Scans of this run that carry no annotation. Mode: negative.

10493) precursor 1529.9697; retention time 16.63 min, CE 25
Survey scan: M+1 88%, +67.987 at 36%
79.6294(0.20)
95.8480(0.15)
133.2825(0.18)
152.9957(0.47)
253.2184(0.21)
267.2340(0.76)
279.2329(0.92)
281.2502(1.00)
324.8965(0.17)
409.6913(0.19)
784.9476(0.20)
1202.9115(0.18)
1291.0447(0.21)
1461.9691(0.58)

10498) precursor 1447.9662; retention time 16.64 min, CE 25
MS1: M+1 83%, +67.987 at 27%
78.9580(0.11)
152.9956(0.40)
207.1381(0.07)
253.2179(0.66)
279.2343(0.71)
281.2174(0.11)
281.2496(1.00)
373.7505(0.07)
389.2109(0.18)
415.2263(0.18)
417.2409(0.10)
631.0137(0.07)
702.1051(0.07)
829.4446(0.27)
855.4660(0.24)
857.4797(0.10)
1447.9708(0.56)

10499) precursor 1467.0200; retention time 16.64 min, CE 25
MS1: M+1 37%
78.9581(0.53)
152.9955(1.00)
194.9886(0.12)
253.2192(0.20)
261.0678(0.13)
267.2345(0.16)
279.2345(0.92)
280.2373(0.26)
281.2492(0.79)
282.2539(0.23)
295.2634(0.24)
296.2687(0.16)
402.9017(0.12)
415.2294(0.30)
417.2468(0.18)
441.2444(0.16)
441.8943(0.12)
596.8366(0.12)
1070.0623(0.14)

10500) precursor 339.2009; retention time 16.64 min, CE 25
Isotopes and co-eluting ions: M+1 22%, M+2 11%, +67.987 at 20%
77.9864(0.03)
112.9842(0.04)
158.9274(0.03)
160.8676(0.03)
293.7939(0.04)
339.2004(1.00)

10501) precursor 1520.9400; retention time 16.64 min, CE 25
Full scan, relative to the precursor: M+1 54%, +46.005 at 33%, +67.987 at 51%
112.8386(0.41)
134.4156(0.41)
162.7677(0.43)
167.6154(0.50)
281.2506(1.00)
437.7037(0.52)
655.4674(0.56)
812.7209(0.52)
833.1133(0.47)

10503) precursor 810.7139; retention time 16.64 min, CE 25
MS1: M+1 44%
104.9535(0.40)
134.0120(0.48)
214.1788(0.49)
214.1988(1.00)
281.2491(0.70)
301.9448(0.80)

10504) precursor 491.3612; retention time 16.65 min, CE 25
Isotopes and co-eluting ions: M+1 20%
110.2567(0.99)
119.3250(0.78)
127.1553(1.00)
131.6961(0.85)
305.1502(0.82)
312.4472(0.91)

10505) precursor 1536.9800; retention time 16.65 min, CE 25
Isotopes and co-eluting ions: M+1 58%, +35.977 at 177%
91.1552(0.82)
358.7997(1.00)
486.6619(0.82)
1202.4103(0.85)
1238.8036(0.90)

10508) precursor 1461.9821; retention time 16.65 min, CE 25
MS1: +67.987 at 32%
78.9579(0.15)
152.9954(0.41)
170.0990(0.05)
253.2187(0.15)
267.2340(0.58)
279.2341(0.78)
281.2493(1.00)
295.2645(0.09)
301.9014(0.14)
403.2268(0.14)
415.2280(0.13)
417.2444(0.14)
454.6502(0.05)
822.3046(0.05)
829.4485(0.06)
841.4287(0.06)
843.4592(0.15)
855.4586(0.19)
857.4670(0.06)
1242.8892(0.05)
1461.9872(0.57)

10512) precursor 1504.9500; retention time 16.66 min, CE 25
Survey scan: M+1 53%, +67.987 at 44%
76.3874(0.18)
78.9583(0.41)
107.3754(0.16)
111.8534(0.19)
122.0093(0.20)
134.9729(0.16)
152.9959(0.80)
253.2185(0.41)
281.2486(1.00)
282.2513(0.27)
288.6763(0.18)
301.9044(0.66)
305.2492(0.35)
405.3869(0.18)
417.2439(0.20)
687.7910(0.22)
1436.9635(0.50)

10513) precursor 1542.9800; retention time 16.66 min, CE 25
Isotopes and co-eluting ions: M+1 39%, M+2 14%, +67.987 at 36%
98.7750(0.48)
100.1457(0.50)
106.0835(0.57)
118.3589(0.52)
181.6499(0.71)
216.1790(1.00)
222.8766(0.58)
224.2720(0.48)
281.2500(0.99)
394.5908(0.63)
485.6363(0.51)
488.8579(0.51)
497.5480(0.62)

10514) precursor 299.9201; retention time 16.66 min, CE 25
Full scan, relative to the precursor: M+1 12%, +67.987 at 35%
112.9852(0.23)
137.4612(0.17)
137.4781(0.20)
163.7173(0.20)
187.9417(1.00)
231.9324(0.41)
244.7011(0.21)

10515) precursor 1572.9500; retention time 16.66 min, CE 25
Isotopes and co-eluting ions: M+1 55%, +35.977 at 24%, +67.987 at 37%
129.6543(1.00)
130.2829(0.73)
505.7949(0.75)
547.5715(0.77)
773.0995(0.81)
962.1011(0.77)
1364.6333(0.88)

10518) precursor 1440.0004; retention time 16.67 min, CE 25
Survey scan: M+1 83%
78.9581(0.47)
96.9688(0.07)
152.9955(0.73)
253.2183(0.18)
255.2341(0.02)
267.2338(0.58)
279.2339(0.82)
281.2495(1.00)
293.2508(0.02)
295.2651(0.09)
389.2113(0.07)
403.2262(0.20)
407.2213(0.03)
415.2267(0.28)
417.2433(0.21)
421.2368(0.08)
433.2370(0.13)
435.2517(0.08)
671.4666(0.03)
683.4659(0.06)
685.4842(0.20)
697.4858(0.18)
699.5008(0.05)
711.5002(0.03)
821.4839(0.03)
833.4704(0.02)
1440.0013(0.15)

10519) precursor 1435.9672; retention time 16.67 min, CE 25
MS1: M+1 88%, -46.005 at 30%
78.9583(0.18)
152.9955(0.37)
230.0698(0.09)
253.2182(0.60)
267.2334(0.50)
279.2337(0.17)
281.2503(1.00)
389.2107(0.19)
417.2424(0.10)
434.9487(0.10)
562.4225(0.12)
829.4470(0.16)
843.4578(0.20)
966.6817(0.10)
1435.9761(0.68)

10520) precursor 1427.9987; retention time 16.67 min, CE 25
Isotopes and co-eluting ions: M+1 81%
78.9581(0.27)
96.9688(0.04)
152.9954(0.44)
253.2179(0.49)
279.2336(0.03)
281.2494(1.00)
282.2527(0.03)
389.2112(0.18)
407.2212(0.07)
417.2426(0.27)
435.2531(0.09)
671.4684(0.17)
699.4990(0.17)
807.4617(0.02)
1427.9996(0.12)

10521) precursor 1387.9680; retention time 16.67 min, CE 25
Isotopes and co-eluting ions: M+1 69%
78.9583(0.74)
96.8797(0.09)
152.9953(0.99)
212.8857(0.10)
227.2015(0.15)
241.2175(0.36)
253.2177(0.88)
255.2337(0.47)
267.2328(0.46)
281.2490(1.00)
377.2118(0.10)
389.2110(0.34)
391.2236(0.14)
403.2256(0.18)
417.2387(0.18)
659.4648(0.22)
671.4658(0.21)
859.3519(0.12)
1387.9624(0.20)

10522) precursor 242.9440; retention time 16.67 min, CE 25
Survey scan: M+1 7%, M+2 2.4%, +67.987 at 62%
146.9608(0.26)
174.9559(1.00)

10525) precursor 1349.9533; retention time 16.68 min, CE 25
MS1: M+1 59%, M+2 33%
78.9581(0.26)
134.0521(0.13)
152.9951(0.45)
227.2033(0.40)
255.2334(1.00)
281.2505(0.28)
321.9649(0.14)
363.2034(0.13)
391.2282(0.43)
409.2389(0.16)
484.0403(0.14)
619.4346(0.20)
673.4834(0.19)

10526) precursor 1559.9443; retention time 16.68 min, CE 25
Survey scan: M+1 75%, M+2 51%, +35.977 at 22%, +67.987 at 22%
76.1533(0.39)
80.0064(0.43)
115.1958(0.46)
132.8411(0.45)
160.6312(0.39)
163.9055(0.41)
170.5779(0.52)
218.7867(0.39)
229.5123(0.44)
255.2339(0.53)
279.2725(0.50)
281.2477(1.00)
453.9112(0.43)
465.9036(0.45)
804.3792(0.51)

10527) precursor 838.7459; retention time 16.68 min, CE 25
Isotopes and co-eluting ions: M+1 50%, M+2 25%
86.5871(1.00)
136.2735(0.98)
545.1041(0.90)

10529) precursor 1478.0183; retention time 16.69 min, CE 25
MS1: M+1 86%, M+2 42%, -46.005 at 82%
78.9580(0.30)
152.9955(0.51)
231.9331(0.03)
253.2172(0.03)
279.2338(0.37)
281.2497(1.00)
282.2538(0.05)
303.2346(0.08)
305.2500(0.16)
415.2288(0.08)
417.2413(0.26)
433.2378(0.05)
435.2534(0.09)
437.4734(0.03)
674.9620(0.03)
697.4822(0.07)
699.5030(0.09)
721.4921(0.08)
723.5040(0.06)
816.9764(0.04)
1014.4656(0.03)
1452.0491(0.03)
1477.9971(0.10)

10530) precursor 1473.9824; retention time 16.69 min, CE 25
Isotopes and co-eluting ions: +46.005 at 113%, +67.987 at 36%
152.9953(0.37)
253.2179(0.23)
255.2338(0.24)
279.2331(0.45)
280.8322(0.17)
281.2500(1.00)
417.2419(0.24)
667.6130(0.16)
1325.8861(0.18)
1473.9718(0.41)

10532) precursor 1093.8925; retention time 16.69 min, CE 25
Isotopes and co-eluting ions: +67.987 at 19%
78.9583(0.20)
116.1362(0.07)
168.0437(0.36)
253.2179(0.16)
255.2334(0.24)
281.2493(0.40)
283.2668(0.07)
301.9463(0.17)
488.1646(0.07)
697.8980(0.08)
749.5989(0.13)
751.4750(0.07)
751.6124(0.37)
777.6288(0.16)
779.6478(0.13)
822.6835(0.07)
868.5005(0.08)
1033.8713(1.00)

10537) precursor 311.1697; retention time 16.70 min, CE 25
92.8820(0.04)
146.9609(0.08)
174.9559(0.83)
192.7690(0.04)
223.0403(0.12)
241.0515(0.09)
267.0312(0.09)
311.1695(1.00)

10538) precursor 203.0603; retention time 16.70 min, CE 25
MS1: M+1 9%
89.9156(0.05)
114.9380(0.17)
115.9202(0.04)
116.9392(0.07)
118.9655(0.11)
156.9977(0.05)
158.8922(0.06)
158.9962(0.05)
160.8924(0.14)
161.0128(1.00)
203.0598(0.26)

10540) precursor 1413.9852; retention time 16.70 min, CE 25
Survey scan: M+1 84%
78.9582(0.52)
90.9317(0.03)
96.9687(0.06)
152.9955(0.83)
241.2187(0.05)
253.2180(0.89)
253.2471(0.06)
255.2334(0.13)
267.2339(0.58)
279.2345(0.15)
281.2495(1.00)
295.2656(0.06)
311.0415(0.03)
316.0479(0.03)
389.2110(0.28)
391.2266(0.05)
403.2267(0.24)
407.2234(0.09)
415.2244(0.05)
417.2431(0.25)
421.2390(0.10)
435.2523(0.04)
657.4539(0.10)
671.4688(0.21)
685.4861(0.24)
699.4980(0.08)
835.4962(0.03)
1413.9958(0.20)

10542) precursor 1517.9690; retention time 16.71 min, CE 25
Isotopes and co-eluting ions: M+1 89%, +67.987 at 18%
78.9582(0.11)
88.4643(0.04)
96.9039(0.05)
107.5388(0.04)
145.6080(0.04)
152.9955(0.21)
168.3998(0.05)
224.3944(0.05)
253.2179(0.45)
281.2495(1.00)
377.2574(0.05)
389.2129(0.10)
417.2437(0.15)
491.2587(0.05)
787.8174(0.06)
829.4395(0.14)
857.4836(0.08)
861.3048(0.06)
958.8841(0.06)
1173.6871(0.06)
1449.9869(0.41)

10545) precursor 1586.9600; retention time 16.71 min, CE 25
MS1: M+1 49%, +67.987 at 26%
88.9411(0.34)
111.2860(0.40)
123.0151(0.38)
130.8825(0.35)
146.6769(0.35)
253.2185(0.46)
281.2483(1.00)
442.7499(0.46)
675.6516(0.42)
1067.1875(0.43)
1406.9296(0.40)
1450.9807(0.59)

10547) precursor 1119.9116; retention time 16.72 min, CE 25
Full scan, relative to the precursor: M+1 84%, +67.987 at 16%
78.9578(0.30)
168.0427(0.46)
214.9051(0.43)
281.2501(0.93)
482.8325(0.24)
531.2236(0.23)
607.0419(0.21)
777.6323(0.95)
1059.8940(1.00)

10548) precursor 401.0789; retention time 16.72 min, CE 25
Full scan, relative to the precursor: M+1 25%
97.3607(0.20)
141.5134(0.15)
142.2498(0.15)
163.4063(0.17)
313.1001(0.25)
324.5026(0.20)
331.1098(1.00)
357.0915(0.58)

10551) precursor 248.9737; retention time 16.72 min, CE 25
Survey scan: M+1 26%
112.9850(0.13)
215.8005(0.01)
248.9739(1.00)

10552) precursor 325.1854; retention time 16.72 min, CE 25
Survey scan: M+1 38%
82.1515(0.03)
133.1765(0.03)
301.9040(0.07)
325.1853(1.00)

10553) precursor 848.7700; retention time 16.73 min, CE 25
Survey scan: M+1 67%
120.1216(0.32)
122.1562(0.31)
157.9010(0.36)
265.7901(0.28)
281.2495(0.86)
299.1797(0.29)
301.9032(1.00)
424.2573(0.33)
737.4869(0.35)

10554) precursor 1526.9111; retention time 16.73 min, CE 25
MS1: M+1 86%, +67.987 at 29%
155.8663(0.74)
281.2511(1.00)
333.7518(0.86)
515.7308(0.83)
1134.9825(0.85)

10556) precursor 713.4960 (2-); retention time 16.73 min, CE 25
81.1751(0.11)
114.8895(0.11)
150.0229(0.10)
220.6463(0.11)
245.4171(0.13)
253.2183(0.16)
281.2496(1.00)
297.2669(0.11)
417.2466(0.16)
498.0233(0.13)

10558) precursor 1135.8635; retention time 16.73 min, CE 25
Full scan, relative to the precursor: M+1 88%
112.9848(1.00)
148.0447(0.14)
269.2800(0.14)
283.0103(0.17)
368.1157(0.14)
798.7016(0.16)
1104.8671(0.16)

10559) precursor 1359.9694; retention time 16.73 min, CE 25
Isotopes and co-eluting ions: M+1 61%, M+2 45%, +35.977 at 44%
241.7422(0.59)
377.2475(1.00)
381.7341(0.52)
464.2274(0.63)
607.1384(0.54)

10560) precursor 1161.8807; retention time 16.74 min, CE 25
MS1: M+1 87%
94.4540(0.25)
108.3090(0.28)
112.9851(1.00)
132.3816(0.26)
397.5392(0.29)
654.7147(0.28)

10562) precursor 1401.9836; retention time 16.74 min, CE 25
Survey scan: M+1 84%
78.9582(0.41)
96.9687(0.06)
152.9955(0.73)
227.2024(0.08)
253.2181(0.72)
255.2337(0.67)
281.2495(1.00)
389.2115(0.25)
391.2270(0.26)
407.2216(0.10)
409.2376(0.10)
417.2425(0.23)
435.2538(0.07)
645.4516(0.05)
671.4689(0.26)
673.4838(0.25)
699.5009(0.05)
727.4939(0.03)
729.5101(0.03)
809.4742(0.03)
1401.9857(0.21)

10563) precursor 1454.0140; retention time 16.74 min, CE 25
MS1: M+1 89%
78.9581(0.26)
96.9689(0.03)
152.9955(0.41)
253.2177(0.03)
279.2339(0.46)
281.2495(1.00)
282.2520(0.02)
415.2268(0.17)
417.2427(0.24)
433.2374(0.06)
435.2536(0.08)
697.4843(0.16)
699.4998(0.16)
755.5276(0.02)
1454.0159(0.10)

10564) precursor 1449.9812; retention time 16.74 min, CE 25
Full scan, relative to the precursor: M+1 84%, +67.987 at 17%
78.9581(0.07)
152.9955(0.23)
253.2181(0.41)
254.9451(0.04)
255.2339(0.06)
279.2334(0.06)
281.2495(1.00)
282.2520(0.02)
301.9481(0.03)
389.2116(0.10)
417.2426(0.17)
829.4442(0.18)
857.4746(0.18)
1449.9828(0.39)

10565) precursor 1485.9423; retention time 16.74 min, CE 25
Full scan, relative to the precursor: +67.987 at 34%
108.8435(0.36)
301.9523(1.00)
957.2013(0.45)
968.8925(0.46)
1407.1121(0.42)

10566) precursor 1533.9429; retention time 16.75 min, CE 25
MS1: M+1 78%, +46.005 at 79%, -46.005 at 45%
76.1540(0.41)
78.8176(0.43)
79.0603(0.37)
130.3157(0.41)
141.5223(0.38)
147.2307(0.46)
221.2877(0.40)
222.3813(0.43)
281.2511(1.00)
344.7657(0.46)
475.5958(0.43)
515.5680(0.41)
534.7087(0.44)
761.9370(0.44)
852.2787(0.43)
1000.5993(0.49)

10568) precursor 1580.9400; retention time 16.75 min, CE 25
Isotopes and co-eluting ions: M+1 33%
101.2788(0.51)
132.6092(0.58)
145.0135(0.55)
175.0422(0.61)
210.2600(0.54)
301.9526(1.00)
694.4971(0.59)
738.5792(0.51)
1012.8813(0.57)

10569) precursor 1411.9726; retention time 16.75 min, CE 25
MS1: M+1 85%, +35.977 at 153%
78.9583(0.65)
220.0777(0.60)
257.3209(0.69)
279.2331(1.00)
703.6432(0.67)
1092.1571(0.66)

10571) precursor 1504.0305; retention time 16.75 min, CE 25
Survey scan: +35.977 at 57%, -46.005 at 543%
78.9583(0.42)
79.1386(0.38)
152.9956(0.47)
223.7857(0.39)
281.2500(1.00)
434.5277(0.43)
522.7280(0.41)
623.4918(0.45)
643.8394(0.44)
875.9138(0.47)
907.6379(0.56)
973.0334(0.44)

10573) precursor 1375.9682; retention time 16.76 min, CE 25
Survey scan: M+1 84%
78.9582(0.41)
96.9688(0.03)
152.9955(0.59)
227.2018(0.25)
253.2178(0.32)
255.2337(1.00)
281.2494(0.58)
283.2651(0.03)
363.1950(0.14)
381.2072(0.03)
389.2124(0.09)
391.2266(0.42)
407.2216(0.05)
409.2386(0.16)
417.2403(0.11)
435.2507(0.03)
645.4534(0.22)
671.4655(0.03)
673.4833(0.23)
724.7139(0.02)
729.5051(0.03)
781.4367(0.02)
809.4724(0.03)
1375.9656(0.21)

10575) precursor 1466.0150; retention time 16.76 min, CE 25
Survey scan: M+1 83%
78.9580(0.27)
135.1586(0.08)
152.9954(0.52)
159.0083(0.09)
253.2183(0.26)
267.2326(0.14)
279.2338(0.36)
281.2495(1.00)
305.2505(0.12)
417.2405(0.20)
914.8221(0.10)

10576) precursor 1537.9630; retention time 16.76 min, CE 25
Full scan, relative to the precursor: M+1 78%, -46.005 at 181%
80.3416(0.41)
99.8666(0.48)
147.5105(0.51)
167.9433(0.46)
281.2504(0.88)
299.8627(0.48)
307.2574(0.51)
344.9467(0.67)
435.8858(0.51)
436.9935(1.00)
580.8972(0.48)
630.0688(0.49)
1537.9614(0.65)

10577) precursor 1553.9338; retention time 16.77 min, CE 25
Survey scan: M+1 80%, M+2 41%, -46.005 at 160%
119.6373(0.76)
123.7879(0.67)
126.5853(0.73)
184.8998(0.76)
194.2684(0.72)
309.2838(0.88)
1441.5675(0.90)
1450.9395(1.00)

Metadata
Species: Homo sapiens
Mass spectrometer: ABI Sciex 6600 TripleTOF
Study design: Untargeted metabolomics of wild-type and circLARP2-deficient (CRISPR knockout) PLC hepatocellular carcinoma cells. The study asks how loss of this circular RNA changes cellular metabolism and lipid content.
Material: Cultured cells
Strain: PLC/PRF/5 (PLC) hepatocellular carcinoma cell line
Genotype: circLARP2 knockout
Sample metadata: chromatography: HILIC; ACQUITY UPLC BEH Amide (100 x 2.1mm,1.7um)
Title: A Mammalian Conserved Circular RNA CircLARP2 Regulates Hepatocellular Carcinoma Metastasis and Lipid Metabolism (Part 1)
